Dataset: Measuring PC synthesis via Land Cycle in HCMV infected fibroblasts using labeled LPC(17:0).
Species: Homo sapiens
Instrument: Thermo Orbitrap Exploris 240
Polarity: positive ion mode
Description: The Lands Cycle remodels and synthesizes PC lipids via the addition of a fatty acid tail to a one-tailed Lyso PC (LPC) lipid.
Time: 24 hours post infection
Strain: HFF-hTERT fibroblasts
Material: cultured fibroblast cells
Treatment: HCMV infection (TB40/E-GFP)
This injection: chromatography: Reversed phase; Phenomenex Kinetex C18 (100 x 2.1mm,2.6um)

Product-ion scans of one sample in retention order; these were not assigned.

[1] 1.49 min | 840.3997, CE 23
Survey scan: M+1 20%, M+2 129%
mz 202.089 i 27
mz 256.821 i 54
mz 430.697 i 41
mz 432.694 i 54
mz 488.656 i 26
mz 490.653 i 38
mz 546.612 i 31
mz 548.611 i 61
mz 606.570 i 43
mz 608.566 i 32
mz 778.450 i 31
mz 780.445 i 88
mz 782.439 i 100
mz 784.441 i 58

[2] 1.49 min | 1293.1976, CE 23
mz 228.961 i 20
mz 778.448 i 23
mz 780.444 i 75
mz 782.441 i 100
mz 784.437 i 69
mz 786.436 i 20
mz 864.895 i 7
mz 954.318 i 12
mz 956.315 i 16
mz 958.310 i 24
mz 960.313 i 6
mz 1014.269 i 9
mz 1016.275 i 15
mz 1018.271 i 8

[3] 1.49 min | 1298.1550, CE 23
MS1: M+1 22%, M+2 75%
mz 202.089 i 13
mz 776.452 i 19
mz 778.447 i 29
mz 780.445 i 73
mz 782.442 i 100
mz 784.435 i 49
mz 786.435 i 20
mz 954.319 i 20
mz 956.313 i 58
mz 958.312 i 57
mz 960.310 i 24
mz 1014.275 i 26
mz 1016.275 i 18
mz 1018.272 i 17

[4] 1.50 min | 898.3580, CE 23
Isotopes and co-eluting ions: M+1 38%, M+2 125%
mz 202.089 i 26
mz 228.968 i 48
mz 372.740 i 26
mz 430.698 i 66
mz 432.694 i 67
mz 488.655 i 45
mz 490.653 i 27
mz 546.614 i 47
mz 548.611 i 100
mz 550.608 i 47
mz 606.572 i 42
mz 664.528 i 41
mz 780.442 i 38
mz 782.440 i 57

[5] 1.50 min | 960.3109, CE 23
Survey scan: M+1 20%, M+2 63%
mz 430.697 i 30
mz 432.694 i 41
mz 434.691 i 28
mz 490.651 i 41
mz 492.650 i 49
mz 548.609 i 52
mz 550.609 i 85
mz 552.603 i 49
mz 608.565 i 51
mz 610.562 i 38
mz 666.524 i 100
mz 668.521 i 96
mz 670.519 i 29
mz 784.437 i 41

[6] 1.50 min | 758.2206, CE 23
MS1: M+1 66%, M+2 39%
mz 149.045 i 21
mz 202.089 i 11
mz 221.085 i 23
mz 225.044 i 12
mz 228.958 i 13
mz 239.095 i 12
mz 281.051 i 51
mz 299.062 i 100
mz 341.018 i 15
mz 355.070 i 55
mz 359.028 i 42
mz 415.036 i 52
mz 429.089 i 67
mz 503.107 i 70

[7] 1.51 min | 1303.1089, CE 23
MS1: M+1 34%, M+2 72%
mz 138.907 i 4
mz 228.959 i 6
mz 664.525 i 5
mz 776.453 i 5
mz 778.447 i 49
mz 780.444 i 100
mz 782.440 i 89
mz 784.437 i 50
mz 786.435 i 18
mz 788.431 i 7
mz 954.317 i 10
mz 956.318 i 16
mz 958.315 i 11
mz 960.312 i 5

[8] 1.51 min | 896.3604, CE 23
mz 196.865 i 17
mz 256.821 i 19
mz 430.697 i 51
mz 432.694 i 22
mz 488.656 i 37
mz 490.652 i 29
mz 546.612 i 100
mz 548.609 i 74
mz 604.571 i 56
mz 606.569 i 41
mz 662.530 i 29
mz 664.524 i 20
mz 780.444 i 34
mz 859.575 i 18

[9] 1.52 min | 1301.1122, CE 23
mz 202.089 i 6
mz 228.959 i 7
mz 228.972 i 8
mz 776.449 i 15
mz 778.447 i 68
mz 780.443 i 100
mz 782.441 i 79
mz 784.435 i 33
mz 786.435 i 13
mz 788.435 i 9
mz 952.328 i 6
mz 954.314 i 21
mz 956.318 i 20
mz 958.318 i 12

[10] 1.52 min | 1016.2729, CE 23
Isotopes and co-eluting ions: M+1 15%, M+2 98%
mz 228.964 i 37
mz 430.695 i 41
mz 546.615 i 44
mz 548.609 i 92
mz 550.606 i 70
mz 606.569 i 55
mz 608.566 i 48
mz 664.525 i 100
mz 666.524 i 99
mz 668.522 i 38
mz 724.484 i 37
mz 780.445 i 36
mz 782.441 i 70
mz 784.437 i 68

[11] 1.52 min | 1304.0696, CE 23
mz 664.530 i 4
mz 776.451 i 13
mz 778.446 i 69
mz 780.443 i 100
mz 782.440 i 43
mz 784.438 i 11
mz 786.434 i 12
mz 788.428 i 7
mz 952.321 i 4
mz 954.320 i 17
mz 956.318 i 13
mz 960.312 i 4
mz 1012.278 i 5
mz 1014.278 i 4

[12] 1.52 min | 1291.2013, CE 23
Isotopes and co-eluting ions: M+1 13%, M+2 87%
mz 202.089 i 14
mz 778.445 i 53
mz 780.443 i 100
mz 782.441 i 85
mz 784.435 i 36
mz 786.437 i 21
mz 788.433 i 18
mz 954.324 i 17
mz 956.317 i 21
mz 958.314 i 22
mz 960.313 i 10
mz 1014.277 i 15
mz 1016.266 i 9
mz 1022.262 i 9

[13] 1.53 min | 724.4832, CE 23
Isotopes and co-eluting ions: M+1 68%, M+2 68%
mz 198.863 i 21
mz 202.089 i 18
mz 228.970 i 30
mz 254.823 i 42
mz 256.821 i 100
mz 258.818 i 50
mz 314.780 i 20
mz 372.737 i 63
mz 374.736 i 63
mz 430.697 i 37
mz 432.694 i 59
mz 434.691 i 20
mz 490.652 i 47
mz 492.650 i 23

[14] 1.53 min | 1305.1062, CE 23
mz 666.525 i 6
mz 668.524 i 4
mz 778.445 i 32
mz 780.444 i 82
mz 782.440 i 100
mz 784.438 i 63
mz 786.436 i 29
mz 788.433 i 5
mz 796.419 i 4
mz 954.320 i 6
mz 956.316 i 16
mz 958.315 i 20
mz 960.313 i 8

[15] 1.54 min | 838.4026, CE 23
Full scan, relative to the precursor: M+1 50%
mz 228.965 i 49
mz 254.824 i 38
mz 430.697 i 69
mz 432.695 i 41
mz 488.654 i 35
mz 490.652 i 40
mz 544.617 i 39
mz 546.615 i 75
mz 548.611 i 71
mz 606.567 i 36
mz 664.524 i 46
mz 778.449 i 37
mz 780.443 i 100
mz 782.445 i 52

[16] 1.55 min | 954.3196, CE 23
mz 228.963 i 25
mz 430.695 i 41
mz 432.695 i 22
mz 486.660 i 22
mz 488.655 i 39
mz 544.618 i 50
mz 546.613 i 100
mz 548.608 i 49
mz 604.573 i 69
mz 606.569 i 48
mz 662.530 i 98
mz 664.528 i 93
mz 722.487 i 27
mz 780.438 i 50

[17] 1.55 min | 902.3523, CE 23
mz 228.957 i 47
mz 228.971 i 91
mz 430.696 i 33
mz 432.694 i 38
mz 434.690 i 39
mz 490.651 i 66
mz 548.610 i 51
mz 550.608 i 100
mz 552.605 i 75
mz 608.567 i 49
mz 610.561 i 65
mz 666.525 i 41
mz 668.520 i 44
mz 784.436 i 42

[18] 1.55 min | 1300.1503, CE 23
mz 776.450 i 61
mz 778.447 i 83
mz 780.445 i 48
mz 782.441 i 100
mz 784.438 i 76
mz 786.436 i 46
mz 788.436 i 7
mz 952.321 i 15
mz 956.317 i 12
mz 958.316 i 23
mz 960.310 i 18
mz 962.305 i 7
mz 1016.274 i 8
mz 1018.261 i 10

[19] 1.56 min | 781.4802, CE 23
mz 256.821 i 36
mz 372.739 i 23
mz 374.736 i 26
mz 430.696 i 87
mz 432.694 i 100
mz 434.691 i 29
mz 488.655 i 49
mz 490.654 i 68
mz 492.650 i 32
mz 546.614 i 34
mz 548.609 i 67
mz 550.608 i 48
mz 606.569 i 31
mz 608.568 i 20

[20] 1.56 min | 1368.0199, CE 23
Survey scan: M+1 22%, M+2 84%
mz 228.970 i 15
mz 780.446 i 37
mz 782.440 i 82
mz 784.438 i 100
mz 786.437 i 34
mz 956.319 i 12
mz 958.312 i 24
mz 960.308 i 17
mz 1016.276 i 8
mz 1018.264 i 7

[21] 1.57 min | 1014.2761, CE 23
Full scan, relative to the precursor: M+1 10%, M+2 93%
mz 430.695 i 49
mz 488.655 i 25
mz 490.652 i 29
mz 546.613 i 57
mz 548.611 i 93
mz 550.607 i 36
mz 604.570 i 32
mz 606.567 i 43
mz 662.528 i 59
mz 664.526 i 100
mz 666.524 i 55
mz 722.485 i 35
mz 780.441 i 70
mz 782.438 i 52

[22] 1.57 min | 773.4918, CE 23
mz 157.941 i 28
mz 228.961 i 100
mz 259.808 i 29
mz 324.074 i 31
mz 346.124 i 25
mz 389.851 i 29
mz 389.884 i 28
mz 409.712 i 26
mz 452.737 i 30
mz 455.940 i 31
mz 728.834 i 35
mz 739.476 i 29

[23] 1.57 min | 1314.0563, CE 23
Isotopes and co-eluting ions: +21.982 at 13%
mz 228.968 i 5
mz 778.448 i 12
mz 780.441 i 24
mz 782.441 i 39
mz 784.438 i 85
mz 786.435 i 100
mz 788.432 i 50
mz 790.425 i 15
mz 958.311 i 4
mz 960.308 i 11
mz 962.306 i 13
mz 964.312 i 6
mz 1020.263 i 5

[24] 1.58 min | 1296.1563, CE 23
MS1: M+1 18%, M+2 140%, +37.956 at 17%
mz 138.907 i 7
mz 202.066 i 14
mz 225.188 i 7
mz 228.971 i 23
mz 323.816 i 8
mz 342.711 i 7
mz 778.445 i 42
mz 780.443 i 100
mz 782.441 i 88
mz 784.437 i 43
mz 786.434 i 16
mz 954.321 i 15
mz 956.315 i 32
mz 958.312 i 17

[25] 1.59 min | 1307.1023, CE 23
mz 228.968 i 7
mz 778.446 i 15
mz 780.443 i 54
mz 782.441 i 100
mz 784.438 i 85
mz 786.435 i 51
mz 788.433 i 11
mz 794.422 i 6
mz 956.318 i 10
mz 958.315 i 13
mz 960.313 i 13
mz 962.311 i 5
mz 1014.270 i 5
mz 1018.275 i 5

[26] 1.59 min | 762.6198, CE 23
mz 114.949 i 15
mz 203.085 i 100
mz 228.967 i 27
mz 417.034 i 17
mz 522.848 i 18
mz 600.200 i 20

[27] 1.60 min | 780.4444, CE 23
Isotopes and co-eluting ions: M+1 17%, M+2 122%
mz 254.824 i 22
mz 256.821 i 18
mz 314.780 i 14
mz 372.738 i 29
mz 428.700 i 33
mz 430.696 i 100
mz 432.694 i 43
mz 486.659 i 16
mz 488.655 i 71
mz 490.652 i 48
mz 546.614 i 60
mz 548.611 i 58
mz 604.572 i 25
mz 606.569 i 34

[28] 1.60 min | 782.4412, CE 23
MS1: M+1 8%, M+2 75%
mz 256.820 i 28
mz 314.779 i 23
mz 372.738 i 32
mz 374.735 i 31
mz 430.696 i 89
mz 432.693 i 100
mz 434.691 i 28
mz 488.655 i 46
mz 490.652 i 86
mz 546.614 i 29
mz 548.610 i 85
mz 550.608 i 48
mz 606.569 i 33
mz 608.566 i 27

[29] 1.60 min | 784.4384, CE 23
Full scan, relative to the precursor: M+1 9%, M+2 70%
mz 256.821 i 29
mz 316.776 i 14
mz 372.738 i 19
mz 374.734 i 30
mz 430.696 i 44
mz 432.694 i 100
mz 434.690 i 69
mz 488.654 i 19
mz 490.652 i 62
mz 548.610 i 44
mz 550.607 i 69
mz 552.604 i 26
mz 608.565 i 33
mz 610.564 i 15

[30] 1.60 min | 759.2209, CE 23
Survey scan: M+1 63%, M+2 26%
mz 221.085 i 27
mz 281.051 i 44
mz 282.052 i 26
mz 299.061 i 100
mz 300.062 i 71
mz 355.071 i 49
mz 359.029 i 33
mz 360.029 i 25
mz 415.036 i 42
mz 416.039 i 39
mz 429.089 i 56
mz 430.090 i 52
mz 503.108 i 32
mz 504.107 i 65
